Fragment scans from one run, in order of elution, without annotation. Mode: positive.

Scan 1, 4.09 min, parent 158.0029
78.997 | 8%
84.960 | 2%
97.008 | 43%
106.992 | 43%
125.003 | 100%

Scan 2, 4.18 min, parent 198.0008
84.960 | 7%
97.008 | 5%
106.992 | 14%
125.003 | 33%
156.974 | 7%
158.003 | 16%
170.118 | 3%
174.985 | 100%
175.956 | 6%
175.984 | 3%
176.013 | 9%
179.991 | 4%
184.961 | 3%
198.001 | 35%

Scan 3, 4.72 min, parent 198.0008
84.960 | 14%
97.008 | 8%
102.970 | 3%
106.992 | 25%
125.003 | 51%
156.975 | 7%
158.003 | 24%
163.963 | 6%
170.118 | 4%
174.985 | 100%
175.955 | 6%
176.013 | 13%
179.990 | 4%
180.102 | 2%
184.961 | 5%
198.001 | 38%

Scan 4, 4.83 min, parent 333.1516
70.899 | 2%
84.081 | 3%
101.106 | 2%
135.003 | 62%
136.914 | 3%
149.060 | 15%
227.201 | 49%
236.966 | 4%
264.962 | 5%
333.152 | 100%

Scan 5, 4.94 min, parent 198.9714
74.097 | 4%
78.997 | 4%
84.960 | 16%
97.008 | 15%
100.075 | 2%
102.970 | 2%
106.992 | 45%
125.003 | 100%
128.950 | 3%
156.974 | 4%
158.003 | 48%
161.958 | 2%
163.962 | 3%
174.985 | 33%
175.955 | 10%
175.984 | 4%
176.013 | 23%
176.980 | 10%
181.097 | 2%
184.961 | 6%

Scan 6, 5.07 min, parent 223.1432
73.029 | 3%
84.960 | 3%
90.977 | 2%
113.964 | 8%
131.975 | 4%
136.112 | 2%
141.959 | 9%
155.975 | 9%
156.983 | 3%
158.970 | 5%
159.969 | 8%
174.985 | 3%
176.981 | 99%
177.957 | 7%
177.980 | 6%
181.133 | 4%
181.986 | 7%
182.902 | 2%
194.991 | 19%
195.149 | 6%
199.997 | 100%
200.972 | 6%
200.997 | 4%
223.143 | 6%

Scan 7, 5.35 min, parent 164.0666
56.965 | 11%
69.034 | 4%
72.937 | 4%
82.014 | 14%
84.960 | 18%
100.024 | 100%
101.025 | 6%
102.970 | 6%
105.034 | 4%
110.013 | 4%
111.020 | 8%
113.964 | 14%
118.035 | 38%
119.018 | 2%
119.036 | 2%
120.026 | 6%
121.065 | 18%
123.040 | 2%
131.974 | 7%
136.076 | 5%
140.029 | 11%
141.025 | 4%
141.051 | 4%
146.081 | 2%
146.996 | 2%
148.087 | 2%
148.112 | 2%
164.071 | 14%

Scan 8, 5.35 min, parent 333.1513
70.065 | 3%
73.039 | 2%
86.097 | 3%
90.977 | 2%
135.003 | 56%
149.060 | 15%
227.200 | 50%
236.966 | 5%
264.962 | 4%
275.267 | 3%
333.152 | 100%

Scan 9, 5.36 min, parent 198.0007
56.965 | 2%
69.070 | 2%
70.065 | 3%
84.960 | 27%
86.096 | 5%
97.008 | 15%
102.970 | 6%
106.992 | 39%
125.003 | 87%
152.107 | 4%
156.975 | 9%
158.003 | 44%
161.958 | 2%
163.963 | 14%
170.118 | 12%
174.985 | 100%
175.955 | 10%
175.984 | 2%
176.013 | 25%
179.991 | 3%
180.102 | 6%
184.961 | 7%
198.001 | 42%

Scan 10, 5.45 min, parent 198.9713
56.965 | 3%
70.065 | 4%
74.097 | 8%
78.997 | 3%
84.081 | 3%
84.960 | 20%
97.008 | 18%
100.076 | 3%
102.970 | 4%
106.992 | 50%
121.017 | 4%
121.028 | 3%
125.003 | 100%
128.951 | 4%
146.961 | 3%
149.060 | 9%
153.102 | 4%
158.003 | 48%
163.963 | 4%
166.951 | 3%
170.118 | 3%
174.985 | 25%
175.956 | 11%
176.013 | 30%
176.981 | 9%
181.097 | 4%
184.961 | 5%
194.991 | 3%

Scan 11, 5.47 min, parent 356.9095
62.982 | 2%
73.029 | 3%
82.918 | 3%
84.081 | 3%
90.977 | 100%
95.085 | 4%
177.112 | 3%
220.166 | 3%
220.935 | 62%
288.921 | 19%
309.901 | 2%
310.907 | 3%
319.762 | 2%
320.858 | 10%
338.871 | 4%
340.874 | 2%

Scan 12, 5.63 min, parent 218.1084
56.965 | 5%
72.081 | 4%
84.081 | 3%
84.960 | 11%
87.044 | 5%
95.049 | 3%
100.112 | 3%
102.971 | 3%
105.034 | 5%
149.013 | 4%
154.942 | 4%
172.076 | 3%
172.954 | 25%
172.966 | 5%
176.072 | 3%
176.972 | 3%
180.932 | 3%
185.957 | 3%
190.964 | 4%
191.941 | 5%
194.944 | 4%
197.012 | 3%
199.997 | 3%
200.128 | 100%
200.165 | 3%
200.926 | 6%
208.925 | 3%
218.108 | 81%

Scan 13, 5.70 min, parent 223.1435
73.029 | 5%
90.977 | 3%
113.964 | 15%
131.975 | 7%
136.112 | 2%
141.959 | 14%
155.975 | 17%
156.983 | 4%
158.971 | 4%
159.969 | 14%
176.981 | 100%
177.006 | 3%
177.957 | 10%
177.981 | 5%
181.133 | 5%
181.986 | 7%
194.991 | 17%
195.149 | 6%
199.997 | 100%
200.972 | 11%
200.996 | 7%
223.143 | 10%

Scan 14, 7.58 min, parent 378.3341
90.977 | 5%
95.086 | 6%
121.912 | 5%
123.963 | 6%
159.905 | 6%
227.201 | 51%
228.204 | 13%
255.232 | 8%
290.897 | 13%
308.907 | 11%
360.851 | 9%
378.337 | 100%

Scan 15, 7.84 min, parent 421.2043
80.948 | 11%
90.977 | 11%
135.917 | 8%
146.981 | 7%
201.060 | 8%
216.921 | 7%
224.046 | 9%
227.201 | 82%
377.009 | 7%
421.201 | 100%

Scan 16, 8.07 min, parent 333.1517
62.982 | 3%
67.977 | 2%
73.927 | 3%
90.977 | 5%
129.988 | 16%
135.002 | 5%
146.961 | 3%
149.060 | 6%
184.890 | 3%
227.200 | 34%
291.865 | 4%
325.015 | 3%
333.152 | 100%

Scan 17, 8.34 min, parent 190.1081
72.081 | 11%
98.100 | 7%
105.070 | 8%
117.908 | 6%
121.966 | 9%
135.897 | 7%
148.087 | 8%
149.082 | 9%
150.115 | 7%
162.103 | 10%
173.082 | 8%
173.107 | 11%
190.110 | 100%

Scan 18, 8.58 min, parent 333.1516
62.982 | 4%
90.977 | 4%
105.056 | 2%
117.096 | 2%
129.988 | 25%
149.059 | 4%
204.902 | 3%
227.200 | 16%
291.865 | 3%
309.877 | 3%
333.151 | 100%

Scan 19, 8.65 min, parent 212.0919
50.063 | 9%
70.066 | 15%
84.081 | 14%
89.060 | 21%
98.060 | 13%
111.045 | 16%
133.086 | 16%
212.094 | 100%

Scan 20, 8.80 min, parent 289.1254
90.976 | 13%
115.941 | 3%
150.921 | 2%
184.889 | 10%
193.095 | 3%
289.125 | 100%

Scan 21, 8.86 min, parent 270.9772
80.032 | 2%
135.003 | 100%
150.020 | 2%
157.870 | 3%
184.889 | 22%

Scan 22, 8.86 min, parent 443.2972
50.980 | 4%
73.029 | 11%
89.060 | 11%
115.017 | 7%
244.285 | 8%
400.072 | 7%
443.296 | 100%

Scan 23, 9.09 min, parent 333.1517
59.971 | 3%
62.982 | 7%
90.977 | 13%
129.884 | 4%
129.988 | 56%
135.003 | 3%
197.975 | 7%
227.201 | 4%
333.152 | 100%

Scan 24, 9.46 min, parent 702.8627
59.050 | 9%
90.977 | 48%
158.964 | 74%
226.951 | 100%
227.203 | 4%
259.849 | 4%
362.926 | 7%
430.329 | 4%

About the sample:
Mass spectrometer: Q Exactive
Study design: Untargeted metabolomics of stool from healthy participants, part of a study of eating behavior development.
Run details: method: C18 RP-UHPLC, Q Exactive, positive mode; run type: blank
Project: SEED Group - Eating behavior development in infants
